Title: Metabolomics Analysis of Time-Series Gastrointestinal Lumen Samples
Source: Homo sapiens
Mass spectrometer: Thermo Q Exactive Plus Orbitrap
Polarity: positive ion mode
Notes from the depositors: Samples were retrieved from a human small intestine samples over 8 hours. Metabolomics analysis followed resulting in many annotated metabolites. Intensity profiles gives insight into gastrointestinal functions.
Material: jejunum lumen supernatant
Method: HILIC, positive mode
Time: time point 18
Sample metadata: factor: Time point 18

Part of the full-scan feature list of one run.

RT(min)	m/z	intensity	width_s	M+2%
9.01	307.1033	1.8e6	3	-
9.01	343.1489	6.7e5	7	-
9.01	360.2735	4.4e5	4	-
9.02	99.0443	2.4e6	5	-
9.02	397.2204	1.9e6	4	-
9.02	73.0285	8.1e5	2	-
9.02	346.1322	3.8e5	4	-
9.02	672.3529	3.3e5	3	-
9.02	436.7466	2.7e5	4	-
9.02	248.1249	2.1e5	2	-
9.03	118.0654	2.3e6	4	-
9.03	217.1552	2.2e5	4	-
9.03	857.9463	2.1e5	3	-
9.03	228.1967	2.1e5	3	-
9.04	118.0865	1.6e6	4	-
9.04	492.2312	7.9e5	3	-
9.04	373.1727	3.4e5	8	-
9.04	402.1810	2.7e5	8	-
9.05	332.1461	4.5e5	2	-
9.05	214.1095	2.1e5	3	-
9.05	122.0815	2.0e5	6	-
9.06	73.0285	9.5e5	2	-
9.06	372.1886	7.9e5	3	-
9.06	290.0960	1.9e5	5	-
9.07	650.8555	3.6e5	3	-
9.07	416.2140	2.4e5	10	-
9.07	667.2310	2.4e6	4	6
9.07	118.0654	2.0e6	5	-
9.07	90.0358	1.6e6	8	-
9.07	85.7791	1.3e6	8	-
9.07	186.0766	1.1e6	8	-
9.07	90.0376	9.7e5	8	-
9.07	649.2207	8.9e5	3	-
9.07	85.7808	7.8e5	8	-
9.07	87.0443	6.1e5	4	-
9.07	81.2781	5.2e5	4	-
9.07	71.0493	3.3e5	3	-
9.07	78.0279	2.2e5	3	-
9.08	73.0286	1.3e6	4	-
9.08	103.0392	1.1e6	4	-
9.08	81.2766	8.8e5	5	-
9.08	487.1669	7.0e5	3	-
9.08	162.0766	6.7e5	5	-
9.08	117.0549	6.7e5	3	-
9.08	505.1776	6.5e5	3	-
9.08	168.0660	6.4e5	7	-
9.08	76.1361	2.7e5	3	-
9.08	241.0712	2.3e5	3	-
9.08	96.0446	2.3e5	3	-
9.09	237.0911	1.4e6	3	-
9.09	569.7723	5.2e5	6	-
9.09	684.2569	2.6e5	3	-
9.09	398.7141	7.9e5	5	-
9.09	607.3216	6.4e5	3	-
9.09	519.2047	5.0e5	6	-
9.09	177.0875	3.7e5	3	-
9.09	374.1558	2.5e5	3	-
9.09	338.3427	2.0e5	12	-
9.10	227.6553	1.1e6	4	-
9.10	288.2039	7.7e5	5	-
9.10	159.0768	2.1e5	2	-
9.10	433.7776	1.8e5	2	-
9.10	228.1967	1.8e5	9	-
9.11	118.0865	1.9e6	4	-
9.11	275.1359	1.1e6	2	-
9.11	203.1509	1.0e6	4	-
9.11	254.1241	6.6e5	3	-
9.11	501.1952	3.7e5	3	-
9.11	522.2042	3.5e5	3	-
9.11	334.1616	2.8e5	2	-
9.11	326.1832	1.8e5	5	-
9.12	454.3035	2.0e6	7	-
9.12	387.1619	1.7e6	11	-
9.12	569.3237	1.4e6	2	-
9.12	97.0435	3.8e5	13	-
9.13	789.4277	1.2e6	5	10
9.13	581.3055	4.8e5	3	-
9.13	134.1179	4.7e5	48	-
9.13	319.1623	3.6e5	2	-
9.13	704.2146	2.5e5	2	-
9.13	542.1431	1.8e5	3	-
9.13	461.2366	1.7e5	3	-
9.13	72.0810	1.9e6	7	-
9.13	214.0331	6.1e5	17	-
9.14	88.0759	2.4e6	11	-
9.14	249.1088	1.0e6	3	-
9.14	115.1233	8.7e5	24	-
9.14	475.2161	4.0e5	2	-
9.14	117.1389	3.9e5	37	-
9.14	78.5785	3.5e5	8	-
9.14	591.2257	3.3e5	2	-
9.14	497.1980	2.5e5	2	-
9.14	356.1940	2.3e5	2	-
9.14	287.1182	2.2e5	2	-
9.14	331.2350	2.0e5	2	-
9.14	525.3411	1.8e5	3	-
9.14	713.2015	1.7e5	4	-
9.15	214.1502	5.4e5	2	-
9.15	223.0756	4.7e5	4	-
9.15	365.0957	3.0e5	4	-
9.16	118.0654	2.3e6	5	-
9.17	218.1142	5.4e5	2	-
9.18	248.1248	7.8e5	3	-
9.18	267.1019	2.2e5	2	-
9.18	317.2192	2.0e5	3	-
9.18	78.0422	1.9e5	5	-
9.18	439.1432	1.8e5	2	-
9.18	142.0043	1.8e5	22	-
9.19	260.1977	1.4e6	3	-
9.19	122.0967	8.8e5	38	-
9.19	72.0810	2.0e6	8	-
9.19	484.2526	3.4e5	3	-
9.20	445.2403	1.7e6	4	-
9.20	144.9826	6.9e5	51	-
9.21	118.0654	2.4e6	11	-
9.21	85.0286	1.2e6	4	-
9.22	96.0810	3.7e5	220	-
9.22	214.0296	3.6e5	2	-
9.22	70.0654	2.7e5	7	-
9.23	102.1280	2.0e6	19	-
9.23	329.1480	4.0e5	3	-
9.23	118.0865	2.2e6	7	-
9.23	88.1123	5.8e5	5	-
9.23	204.0986	5.6e5	3	-
9.23	206.1527	4.2e5	4	-
9.23	226.2174	1.7e5	7	-
9.24	103.1233	2.5e6	3	-
9.24	249.1088	2.9e5	3	-
9.25	207.0981	4.2e5	4	-
9.25	375.2363	1.8e5	3	-
9.26	433.0939	2.9e5	11	-
9.26	98.0967	1.9e5	24	-
9.26	552.1914	1.8e5	2	-
9.26	77.0387	1.6e6	3	-
9.26	90.0916	8.1e5	13	-
9.26	179.1290	2.2e5	3	-
9.26	571.3213	2.0e5	2	-
9.27	274.1881	6.0e5	4	-
9.27	535.2887	3.5e5	4	-
9.28	86.0966	1.7e6	3	-
9.28	185.1290	2.3e5	3	-
9.29	205.0827	3.6e5	6	-
9.29	375.2247	1.7e5	3	-
9.30	163.0718	4.3e5	3	-
9.30	248.1248	4.1e5	3	-
9.30	234.1094	3.4e5	3	-
9.30	505.1890	2.0e5	2	-
9.31	60.0448	6.5e5	68	-
9.31	305.1463	4.0e5	3	-
9.31	327.1286	3.0e5	3	-
9.31	319.1410	2.5e5	4	-
9.31	440.1080	6.8e5	5	-
9.31	401.1775	2.5e5	7	-
9.31	439.1435	2.1e5	3	-
9.31	187.0718	2.1e5	4	-
9.32	90.0916	7.9e5	4	-
9.32	416.2628	2.3e5	2	-
9.32	214.0677	1.9e5	20	-
9.33	139.1234	1.9e6	27	-
9.33	77.0387	1.8e6	7	-
9.33	276.1198	6.1e5	3	-
9.33	175.1446	3.2e5	3	-
9.33	204.0987	2.1e5	3	-
9.33	802.3441	2.0e5	4	-
9.34	118.0866	2.3e6	5	-
9.34	116.1073	9.1e5	17	-
9.34	281.6593	3.8e5	3	-
9.34	387.1620	3.4e5	9	-
9.34	371.6909	2.9e5	3	-
9.34	344.1396	1.7e5	3	-
9.35	214.1485	6.6e5	13	-
9.35	277.1038	4.3e5	3	-
9.35	562.3107	2.1e5	2	-
9.37	365.1673	4.7e5	3	-
9.37	294.1128	4.4e5	3	-
9.37	387.1496	4.2e5	3	-
9.38	246.1820	1.9e6	3	-
9.38	479.1811	1.0e6	6	-
9.38	90.0916	8.6e5	2	-
9.38	89.1075	8.0e5	1	-
9.38	274.1881	6.3e5	4	-
9.38	214.0300	5.0e5	3	-
9.38	338.1834	4.1e5	3	-
9.38	91.0584	2.1e5	13	-
9.38	448.2048	2.5e5	3	-
9.38	523.1451	2.4e5	10	-
9.39	137.0640	1.9e6	6	-
9.39	431.2248	6.7e5	4	-
9.39	435.7333	1.7e5	4	-
9.40	88.0759	2.4e6	7	-
9.40	89.1075	2.3e6	2	-
9.40	235.0933	5.9e5	2	-
9.40	151.0970	1.7e5	35	-
9.41	142.0042	1.9e5	10	-
9.42	118.0654	2.2e6	7	-
9.42	358.1732	2.6e5	2	-
9.42	606.2745	2.0e5	2	-
9.42	89.1076	1.6e6	3	-
9.42	181.0281	3.4e5	8	-
9.42	262.1043	3.1e5	3	-
9.42	214.0711	3.1e5	37	-
9.42	253.0861	2.3e5	4	-
9.42	284.0864	1.8e5	2	-
9.42	511.1649	1.8e5	2	-
9.43	439.1434	7.0e5	3	-
9.44	122.0968	8.4e5	4	-
9.44	214.1458	5.5e5	2	-
9.44	74.1079	2.1e5	7	-
9.44	470.7290	2.0e5	2	-
9.45	256.0912	5.0e5	4	-
9.45	310.1771	4.9e5	5	-
9.45	327.1286	4.4e5	3	-
9.45	171.1132	2.2e5	4	-
9.45	598.2080	1.9e5	2	-
9.46	275.1359	1.4e6	3	-
9.46	305.1464	4.7e5	3	-
9.46	297.1178	4.0e5	2	-
9.46	280.0974	2.1e5	3	-
9.46	74.0850	2.0e5	13	-
9.46	312.1676	1.8e5	3	-
9.46	217.0826	1.7e5	6	-
9.46	214.0356	5.1e5	10	-
9.46	401.1779	2.2e5	3	-
9.47	227.1145	2.0e6	3	-
9.47	381.0805	8.3e5	4	-
9.47	341.2193	7.7e5	5	-
9.47	88.1123	6.7e5	26	-
9.47	387.1619	3.4e5	4	-
9.47	397.2386	2.4e5	3	-
9.49	310.1143	2.5e5	20	-
9.50	276.1199	5.8e5	2	-
9.50	766.3701	2.9e5	2	-
9.50	298.1021	2.9e5	2	-
9.50	510.7609	2.3e5	3	-
9.50	431.3854	1.8e5	27	-
9.50	118.0654	2.3e6	5	-
9.50	90.0916	1.1e6	9	-
9.50	214.1495	5.5e5	3	-
9.51	235.0934	4.0e5	3	-
9.52	256.0913	3.3e5	2	-
9.53	83.0606	7.5e5	65	-
9.53	646.6630	4.9e5	5	-
9.53	193.0824	3.7e5	2	-
9.53	269.0866	2.8e5	2	-
9.54	190.0829	3.5e5	2	-
9.54	212.0652	2.2e5	2	-
9.54	647.6652	1.9e5	5	-
9.55	343.2099	1.0e6	4	-
9.55	261.1202	9.5e5	2	-
9.55	283.1021	6.8e5	3	-
9.56	507.7733	1.9e6	4	-
9.56	568.1864	1.7e6	4	-
9.56	647.3315	4.1e5	6	-
9.56	220.0935	3.6e5	3	-
9.56	178.0592	3.3e5	4	-
9.56	242.0752	2.5e5	2	-
9.56	386.1667	1.9e5	3	-
9.57	272.1725	9.5e5	6	-
9.57	115.1030	8.8e5	3	-
9.57	160.1023	8.7e5	3	-
9.57	110.0716	7.9e5	3	-
9.57	157.0806	4.5e5	4	-
9.57	591.2624	2.2e5	3	-
9.57	114.0967	1.8e5	3	-
9.57	60.0447	6.9e5	12	-
9.57	404.2516	1.9e5	2	-
9.58	118.0654	2.3e6	7	-
9.59	357.0568	1.8e5	2	-
9.59	307.6805	1.8e5	5	-
9.60	173.0214	5.8e5	2	-
9.60	183.1607	4.0e5	6	-
9.60	204.1456	3.7e5	5	-
9.60	98.9844	3.4e5	2	-
9.60	180.1507	2.4e5	3	-
9.60	199.0957	2.3e5	3	-
9.61	349.2316	2.2e6	3	38
9.61	356.2755	1.8e6	3	19
9.61	176.1165	1.4e6	6	-
9.61	371.2136	4.9e5	3	-
9.61	130.0978	4.6e5	6	-
9.61	378.2575	4.2e5	3	-
9.61	363.3194	3.8e5	2	-
9.61	158.0929	3.3e5	6	-
9.61	70.0653	3.2e5	8	-
9.61	292.1988	3.0e5	4	-
9.61	61.0400	2.3e5	37	-
9.61	355.2691	2.0e5	3	-
9.61	142.0042	2.0e5	12	-
9.61	219.0836	1.7e5	4	-
9.61	197.1015	9.5e5	5	-
9.61	116.1073	9.0e5	19	-
9.61	262.1042	2.8e5	3	-
9.62	101.0793	4.5e5	29	-
9.63	72.0810	2.4e6	11	-
9.63	360.1510	1.2e6	3	-
9.64	342.1405	1.7e6	2	-
9.64	388.1825	6.4e5	2	-
9.64	387.1984	5.8e5	2	-
9.64	706.2381	2.1e5	3	-
9.65	364.1224	2.2e6	2	-
9.65	90.0916	1.3e6	7	-
9.65	705.2558	2.5e5	2	-
9.65	411.7464	1.7e5	2	-
9.65	294.1619	3.4e5	2	-
9.66	111.0920	2.3e6	11	-
9.66	272.1725	9.8e5	4	-
9.66	244.1665	6.7e5	5	-
9.66	488.2465	3.5e5	2	-
9.66	70.0653	2.9e5	6	-
9.66	175.0788	2.5e5	2	-
9.66	329.1942	2.3e5	4	-
9.67	213.0989	9.8e5	4	-
9.67	184.0740	5.8e5	15	-
9.67	183.0907	4.1e5	6	-
9.68	169.0952	2.1e6	3	-
9.68	129.1026	9.4e5	3	-
9.68	154.1572	8.5e5	3	-
9.68	177.1454	7.8e5	3	-
9.68	191.0773	4.3e5	5	-
9.68	91.1250	3.7e5	3	-
9.68	178.0593	3.3e5	7	-
9.68	137.1529	3.1e5	3	-
9.68	381.1892	2.5e5	4	-
9.68	137.1306	2.3e5	3	-
9.68	90.1187	2.2e5	2	-
9.68	293.2191	2.1e5	2	-
9.68	315.2030	1.9e5	4	-
9.68	301.2693	1.8e5	2	-
9.69	77.0388	1.6e6	9	-
9.69	90.0916	1.6e6	2	-
9.69	489.2304	4.5e5	3	-
9.69	301.1879	2.9e5	3	-
9.69	381.0804	2.2e5	3	-
9.69	497.2804	2.0e5	3	-
9.69	425.1388	2.9e5	2	-
9.69	707.2225	2.7e5	2	-
9.70	122.0967	8.0e5	19	-
9.70	227.1145	7.3e5	3	-
9.70	144.1387	1.7e5	77	-
9.72	72.0810	2.4e6	1	-
9.72	90.0916	1.4e6	2	-
9.72	116.0709	5.9e5	3	-
9.72	117.0995	2.2e6	3	-
9.72	133.0975	6.5e5	3	-
9.72	72.0779	4.9e5	3	-
9.72	157.0921	3.2e5	4	-
9.72	260.0538	2.9e5	2	-
9.73	179.0742	1.8e5	3	-
9.74	139.1234	1.5e6	14	-
9.74	214.1489	6.7e5	8	-
9.75	214.1445	4.8e5	9	-
9.76	333.6647	3.2e5	3	-
9.77	118.0654	2.2e6	6	-
9.77	115.1233	7.6e5	78	-
9.79	77.0387	1.7e6	7	-
9.79	331.1986	8.8e5	3	-
9.79	284.1364	2.8e5	3	-
9.79	543.1340	2.5e5	7	-
9.79	651.2836	1.8e5	3	-
9.80	218.1505	1.0e6	3	-
9.80	247.6585	9.4e5	4	-
9.80	494.3097	3.2e5	3	-
9.80	656.2032	3.0e5	3	-
9.80	639.2803	2.1e5	2	-
9.80	652.3286	1.8e5	4	-
9.80	372.2254	1.7e5	3	-
9.80	292.1035	1.3e6	3	-
9.80	274.0929	1.1e6	3	-
9.80	505.1777	9.1e5	4	-
9.80	454.1567	7.5e5	3	-
9.80	243.1095	7.1e5	2	-
9.80	205.1188	5.4e5	2	-
9.80	358.2095	4.1e5	2	-
9.80	343.1246	3.5e5	4	-
9.80	385.1841	2.7e5	2	-
9.80	127.0393	2.7e5	3	-
9.80	376.1474	2.1e5	2	-
9.80	634.2216	1.8e5	2	-
9.80	651.2474	1.7e5	3	-
9.81	248.1611	2.0e6	2	-
9.81	90.0916	1.7e6	6	-
9.81	85.0286	7.2e5	3	-
9.81	97.0287	6.9e5	3	-
9.81	325.1137	6.2e5	3	-
9.81	163.0606	4.2e5	3	-
9.81	487.1671	3.6e5	2	-
9.81	145.0499	2.8e5	4	-
9.81	627.3368	2.5e5	3	-
9.82	675.8634	3.5e5	4	-
9.84	576.3031	1.1e6	8	-
9.84	214.0360	4.6e5	2	-
9.84	388.1824	3.6e5	12	-
9.84	116.9722	3.0e5	6	-
9.84	607.1033	1.7e5	4	-
9.84	60.0448	7.5e5	17	-
9.84	143.9594	6.2e5	5	-
9.84	139.9883	4.2e5	7	-
9.84	140.9963	3.2e5	9	-
9.84	145.9549	2.8e5	6	-
9.84	161.9700	2.2e5	4	-
